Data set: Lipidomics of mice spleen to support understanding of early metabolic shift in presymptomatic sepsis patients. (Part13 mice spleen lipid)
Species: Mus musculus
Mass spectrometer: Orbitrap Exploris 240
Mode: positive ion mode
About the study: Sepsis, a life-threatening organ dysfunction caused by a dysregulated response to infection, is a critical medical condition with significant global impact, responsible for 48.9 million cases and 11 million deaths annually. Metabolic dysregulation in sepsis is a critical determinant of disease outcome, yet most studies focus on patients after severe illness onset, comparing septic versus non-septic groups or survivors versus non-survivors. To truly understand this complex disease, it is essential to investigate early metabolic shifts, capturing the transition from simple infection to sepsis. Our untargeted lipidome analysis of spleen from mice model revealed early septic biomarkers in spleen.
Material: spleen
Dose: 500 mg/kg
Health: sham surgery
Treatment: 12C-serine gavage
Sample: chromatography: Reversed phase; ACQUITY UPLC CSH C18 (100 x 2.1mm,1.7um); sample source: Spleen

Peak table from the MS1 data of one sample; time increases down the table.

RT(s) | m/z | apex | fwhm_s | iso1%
806 | 1055.585 | 3.4e5 | 6 | -
806 | 872.647 | 3.3e5 | 6 | -
806 | 1066.792 | 3.2e5 | 5 | -
806 | 1223.327 | 3.1e5 | 9 | 76
806 | 818.195 | 2.8e5 | 3 | -
806 | 672.222 | 2.6e5 | 3 | -
806 | 819.195 | 2.5e5 | 4 | -
806 | 808.619 | 2.4e5 | 5 | -
806 | 627.535 | 2.4e5 | 3 | -
807 | 774.637 | 1.7e6 | 9 | 49
807 | 644.561 | 5.1e5 | 3 | 55
807 | 882.326 | 3.3e5 | 3 | 113
807 | 758.998 | 2.9e5 | 5 | -
807 | 1314.721 | 2.3e5 | 3 | -
807 | 1314.471 | 2.3e5 | 4 | -
807 | 1237.263 | 2.1e5 | 12 | -
807 | 1066.591 | 1.8e5 | 3 | 88
807 | 866.663 | 1.7e6 | 5 | 61
807 | 970.296 | 3.5e5 | 3 | 58
807 | 1134.787 | 3.3e5 | 3 | -
807 | 1066.991 | 3.1e5 | 4 | -
807 | 892.164 | 2.9e5 | 7 | 108
807 | 767.289 | 2.6e5 | 5 | -
807 | 902.007 | 2.5e5 | 5 | -
807 | 1329.223 | 2.3e5 | 6 | -
807 | 882.492 | 2.2e5 | 5 | -
808 | 1078.399 | 2.8e5 | 4 | -
808 | 921.019 | 2.6e5 | 5 | -
808 | 1090.408 | 2.3e5 | 6 | -
808 | 767.147 | 2.2e5 | 5 | -
808 | 850.272 | 4.6e5 | 7 | 52
808 | 670.577 | 4.4e5 | 3 | -
808 | 792.165 | 3.0e5 | 5 | -
808 | 1090.008 | 2.9e5 | 5 | -
808 | 911.680 | 2.9e5 | 5 | -
808 | 675.533 | 2.9e5 | 3 | -
808 | 1101.818 | 2.8e5 | 6 | -
808 | 1090.207 | 2.8e5 | 3 | -
808 | 691.507 | 2.3e5 | 3 | -
808 | 1358.253 | 2.1e5 | 3 | -
808 | 1344.240 | 2.1e5 | 6 | -
808 | 1101.616 | 2.1e5 | 5 | -
808 | 1358.000 | 2.0e5 | 3 | -
808 | 1343.994 | 2.0e5 | 3 | -
808 | 800.455 | 1.9e5 | 4 | -
809 | 368.425 | 7.1e5 | 25 | -
809 | 718.611 | 4.6e5 | 7 | 39
809 | 783.873 | 4.2e5 | 5 | -
809 | 1113.425 | 3.8e5 | 4 | -
809 | 901.840 | 3.7e5 | 3 | -
809 | 580.566 | 3.0e5 | 4 | -
809 | 759.141 | 2.8e5 | 7 | -
809 | 1140.207 | 2.7e5 | 3 | -
809 | 1125.033 | 2.5e5 | 4 | -
809 | 940.534 | 2.3e5 | 4 | -
809 | 800.597 | 1.8e5 | 7 | -
809 | 572.437 | 1.8e5 | 9 | -
810 | 967.212 | 1.7e6 | 4 | 84
810 | 1164.283 | 6.9e5 | 5 | -
810 | 1118.222 | 6.4e5 | 4 | 99
810 | 1011.250 | 4.8e5 | 4 | -
810 | 1025.262 | 4.3e5 | 4 | -
810 | 1085.346 | 4.0e5 | 3 | -
810 | 950.204 | 4.0e5 | 5 | -
810 | 1141.205 | 3.8e5 | 5 | 71
810 | 704.559 | 3.8e5 | 3 | -
810 | 1084.345 | 3.6e5 | 6 | -
810 | 879.157 | 3.3e5 | 5 | -
810 | 1010.249 | 3.3e5 | 5 | -
810 | 224.128 | 3.3e5 | 21 | -
810 | 1179.294 | 3.2e5 | 12 | 65
810 | 921.186 | 3.2e5 | 4 | -
810 | 783.730 | 3.0e5 | 4 | -
810 | 930.690 | 3.0e5 | 5 | 102
810 | 1157.183 | 2.9e5 | 7 | -
810 | 940.699 | 2.7e5 | 4 | -
810 | 1160.259 | 2.7e5 | 3 | -
810 | 1113.223 | 2.4e5 | 3 | -
810 | 1156.183 | 2.3e5 | 3 | -
810 | 808.749 | 2.3e5 | 5 | -
810 | 622.614 | 2.0e5 | 6 | -
810 | 1125.434 | 2.0e5 | 3 | -
810 | 850.670 | 1.8e6 | 7 | 55
810 | 1176.290 | 8.0e5 | 5 | 78
810 | 849.272 | 6.6e5 | 7 | -
810 | 1175.282 | 4.9e5 | 5 | -
810 | 1136.642 | 3.0e5 | 3 | -
810 | 969.730 | 2.6e5 | 6 | -
810 | 978.761 | 2.2e5 | 12 | -
810 | 714.588 | 2.0e5 | 7 | -
810 | 800.313 | 1.8e5 | 5 | -
811 | 1136.441 | 2.7e5 | 4 | -
811 | 965.785 | 1.8e5 | 7 | -
812 | 862.287 | 1.3e6 | 3 | 69
812 | 548.504 | 1.1e6 | 9 | 39
812 | 998.291 | 5.5e5 | 5 | -
812 | 1148.251 | 2.7e5 | 6 | -
812 | 1284.273 | 2.7e5 | 6 | 104
812 | 1449.158 | 2.0e5 | 4 | -
812 | 1236.265 | 2.0e5 | 4 | -
812 | 687.444 | 1.9e5 | 7 | -
812 | 475.415 | 1.8e5 | 5 | -
812 | 980.333 | 1.6e6 | 4 | 96
812 | 817.192 | 1.5e6 | 3 | 68
812 | 945.200 | 9.1e5 | 3 | 73
812 | 930.222 | 6.3e5 | 3 | 76
812 | 1000.292 | 5.9e5 | 5 | 62
812 | 569.433 | 5.4e5 | 5 | -
812 | 686.573 | 5.1e5 | 3 | -
812 | 929.222 | 4.4e5 | 3 | -
812 | 949.197 | 3.1e5 | 4 | -
812 | 1223.251 | 2.6e5 | 6 | 122
812 | 295.957 | 1.8e5 | 6 | -
812 | 476.307 | 1.7e5 | 6 | -
813 | 708.512 | 2.0e6 | 60 | 54
813 | 662.572 | 5.7e5 | 4 | 62
813 | 753.563 | 5.1e5 | 3 | -
813 | 707.500 | 5.1e5 | 3 | -
813 | 691.529 | 4.8e5 | 3 | -
813 | 667.528 | 4.6e5 | 4 | -
813 | 951.287 | 4.3e5 | 3 | -
813 | 288.922 | 4.2e5 | 18 | -
813 | 1387.192 | 3.8e5 | 3 | -
813 | 760.584 | 2.4e5 | 10 | -
813 | 625.238 | 2.4e5 | 9 | -
813 | 512.415 | 2.2e5 | 14 | -
813 | 716.437 | 2.0e5 | 8 | -
813 | 220.935 | 1.8e5 | 6 | -
814 | 908.283 | 1.0e6 | 3 | 85
814 | 752.559 | 5.3e5 | 6 | -
814 | 1116.317 | 4.3e5 | 4 | -
814 | 936.765 | 3.4e5 | 3 | -
814 | 682.487 | 2.7e5 | 10 | -
814 | 470.369 | 2.3e5 | 9 | -
814 | 1008.356 | 1.8e6 | 3 | 97
814 | 1058.256 | 1.1e6 | 3 | 84
814 | 1007.344 | 9.7e5 | 3 | -
814 | 889.234 | 7.1e5 | 2 | 71
814 | 701.409 | 4.6e5 | 22 | 65
814 | 338.342 | 3.2e5 | 8 | -
814 | 223.064 | 1.9e5 | 9 | -
815 | 892.298 | 2.0e6 | 4 | 81
815 | 1038.320 | 1.9e6 | 3 | 91
815 | 828.691 | 4.9e5 | 3 | -
816 | 876.684 | 1.8e6 | 5 | 65
816 | 802.572 | 8.3e5 | 3 | -
816 | 1113.289 | 2.1e6 | 3 | -
816 | 1173.337 | 1.5e6 | 5 | -
816 | 826.668 | 1.3e6 | 5 | -
816 | 903.654 | 1.1e6 | 4 | 58
816 | 268.978 | 1.1e6 | 3 | -
816 | 897.636 | 1.0e6 | 4 | -
816 | 286.586 | 9.2e5 | 3 | -
816 | 227.449 | 8.5e5 | 3 | -
816 | 1373.362 | 8.4e5 | 5 | -
816 | 371.101 | 8.4e5 | 5 | -
816 | 1371.362 | 7.6e5 | 3 | -
816 | 765.575 | 5.7e5 | 29 | -
817 | 1148.458 | 2.0e6 | 4 | -
817 | 299.062 | 1.8e6 | 4 | -
817 | 806.606 | 1.7e6 | 5 | 64
817 | 355.070 | 1.7e6 | 5 | -
817 | 285.010 | 1.3e6 | 2 | -
817 | 426.320 | 1.2e6 | 3 | -
817 | 800.652 | 1.1e6 | 5 | 44
817 | 972.735 | 1.1e6 | 3 | -
817 | 287.086 | 9.7e5 | 3 | -
817 | 836.168 | 9.5e5 | 3 | -
817 | 286.836 | 8.0e5 | 3 | -
817 | 225.043 | 8.0e5 | 5 | -
817 | 838.630 | 7.5e5 | 3 | -
817 | 356.070 | 6.8e5 | 3 | -
817 | 1131.307 | 5.7e5 | 3 | -
818 | 1250.283 | 1.4e6 | 13 | 117
818 | 696.239 | 7.0e5 | 4 | -
818 | 1160.341 | 6.8e5 | 4 | -
818 | 1205.479 | 6.8e5 | 5 | -
818 | 227.453 | 5.6e5 | 3 | -
818 | 953.302 | 1.4e6 | 3 | 61
818 | 889.233 | 6.5e5 | 3 | -
819 | 693.565 | 2.0e6 | 3 | 45
819 | 980.333 | 1.6e6 | 4 | -
819 | 982.331 | 1.2e6 | 4 | 60
819 | 818.193 | 6.1e5 | 3 | -
819 | 891.230 | 4.4e5 | 3 | -
820 | 664.457 | 1.8e6 | 54 | -
820 | 1164.282 | 9.8e5 | 4 | 73
820 | 313.274 | 8.6e5 | 3 | -
820 | 628.587 | 7.7e5 | 3 | 48
820 | 1119.223 | 7.6e5 | 3 | 80
820 | 1118.225 | 6.4e5 | 7 | -
820 | 1175.978 | 6.3e5 | 3 | 77
820 | 614.572 | 6.3e5 | 3 | 42
820 | 732.589 | 5.3e5 | 8 | -
820 | 625.517 | 5.0e5 | 3 | -
820 | 653.467 | 5.0e5 | 3 | -
820 | 998.288 | 3.7e5 | 3 | -
820 | 1162.281 | 7.9e5 | 4 | 100
820 | 659.483 | 7.8e5 | 3 | -
820 | 1178.287 | 6.1e5 | 3 | 60
